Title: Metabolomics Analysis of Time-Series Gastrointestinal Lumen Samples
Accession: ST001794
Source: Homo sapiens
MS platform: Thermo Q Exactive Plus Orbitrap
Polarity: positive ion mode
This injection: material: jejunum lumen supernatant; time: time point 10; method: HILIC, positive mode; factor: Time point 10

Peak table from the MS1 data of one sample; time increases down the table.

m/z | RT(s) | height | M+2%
482.326 | 334 | 1.4e6 | -
131.094 | 334 | 7.8e5 | -
60.481 | 334 | 6.8e5 | -
517.126 | 334 | 5.1e5 | -
131.341 | 334 | 3.8e5 | -
498.289 | 334 | 2.1e6 | -
166.073 | 334 | 1.8e6 | -
515.316 | 334 | 1.4e6 | -
480.279 | 334 | 9.4e5 | -
415.304 | 334 | 7.4e5 | -
400.282 | 334 | 5.7e5 | -
462.269 | 334 | 4.2e5 | -
214.106 | 334 | 3.0e5 | -
83.061 | 334 | 2.6e6 | -
130.587 | 334 | 2.0e6 | -
130.590 | 334 | 1.3e6 | -
216.095 | 334 | 6.3e5 | -
233.113 | 334 | 6.1e5 | -
130.838 | 334 | 6.0e5 | -
522.581 | 334 | 4.7e5 | -
412.286 | 334 | 4.1e5 | -
206.082 | 334 | 3.4e5 | -
312.130 | 334 | 3.1e5 | -
230.118 | 334 | 2.8e5 | -
102.128 | 335 | 1.1e6 | -
207.059 | 335 | 6.8e5 | -
580.410 | 335 | 6.0e5 | -
137.071 | 335 | 5.9e5 | -
556.332 | 335 | 5.4e5 | -
495.381 | 335 | 3.8e5 | -
77.039 | 335 | 1.5e6 | -
416.302 | 335 | 9.3e5 | -
573.358 | 336 | 1.5e6 | -
130.083 | 336 | 1.2e6 | -
130.086 | 336 | 7.3e5 | -
195.113 | 336 | 3.5e5 | -
174.149 | 336 | 3.3e5 | -
170.097 | 336 | 2.9e5 | -
465.251 | 337 | 2.5e6 | -
125.000 | 337 | 1.2e6 | -
478.332 | 337 | 8.9e5 | -
402.286 | 337 | 5.2e5 | -
124.336 | 337 | 1.9e6 | -
184.074 | 337 | 1.6e6 | -
98.984 | 337 | 9.3e5 | -
499.408 | 337 | 8.5e5 | -
493.303 | 337 | 8.5e5 | -
540.379 | 337 | 6.5e5 | -
124.584 | 337 | 4.9e5 | -
86.097 | 337 | 4.1e5 | -
480.309 | 338 | 6.6e5 | -
194.118 | 338 | 1.4e6 | -
247.118 | 338 | 1.4e6 | -
503.316 | 338 | 1.2e6 | -
746.396 | 338 | 9.1e5 | -
304.180 | 338 | 7.1e5 | -
479.335 | 338 | 4.9e5 | -
515.316 | 339 | 1.4e6 | -
436.198 | 339 | 1.4e6 | -
214.075 | 339 | 4.5e5 | -
386.255 | 339 | 2.9e5 | -
88.076 | 339 | 2.5e6 | -
77.039 | 339 | 1.6e6 | -
123.579 | 339 | 7.6e5 | -
123.582 | 339 | 5.2e5 | -
63.929 | 339 | 2.5e6 | -
578.374 | 339 | 1.3e6 | -
63.930 | 339 | 1.0e6 | -
143.841 | 339 | 8.7e5 | -
462.268 | 339 | 8.1e5 | -
713.283 | 339 | 7.6e5 | -
616.400 | 339 | 7.2e5 | -
64.040 | 339 | 7.1e5 | -
143.844 | 339 | 4.9e5 | -
602.385 | 339 | 4.8e5 | -
62.037 | 339 | 3.9e5 | -
164.038 | 339 | 3.8e5 | -
60.036 | 339 | 3.6e5 | -
596.428 | 339 | 3.6e5 | -
579.402 | 339 | 3.5e5 | -
580.329 | 339 | 3.2e5 | -
306.280 | 340 | 2.1e6 | -
463.234 | 340 | 6.9e5 | -
498.290 | 340 | 6.8e5 | -
66.116 | 340 | 4.7e5 | -
400.322 | 340 | 3.8e5 | -
480.279 | 340 | 3.7e5 | -
480.333 | 340 | 3.7e5 | -
492.310 | 340 | 1.6e6 | -
481.311 | 340 | 1.0e6 | -
523.354 | 340 | 7.5e5 | -
207.059 | 340 | 7.0e5 | -
214.148 | 340 | 6.5e5 | -
169.257 | 340 | 5.2e5 | -
418.333 | 340 | 4.9e5 | -
555.320 | 340 | 4.5e5 | -
250.112 | 340 | 4.3e5 | -
449.310 | 340 | 4.3e5 | -
326.039 | 340 | 4.0e5 | -
68.130 | 340 | 3.1e5 | -
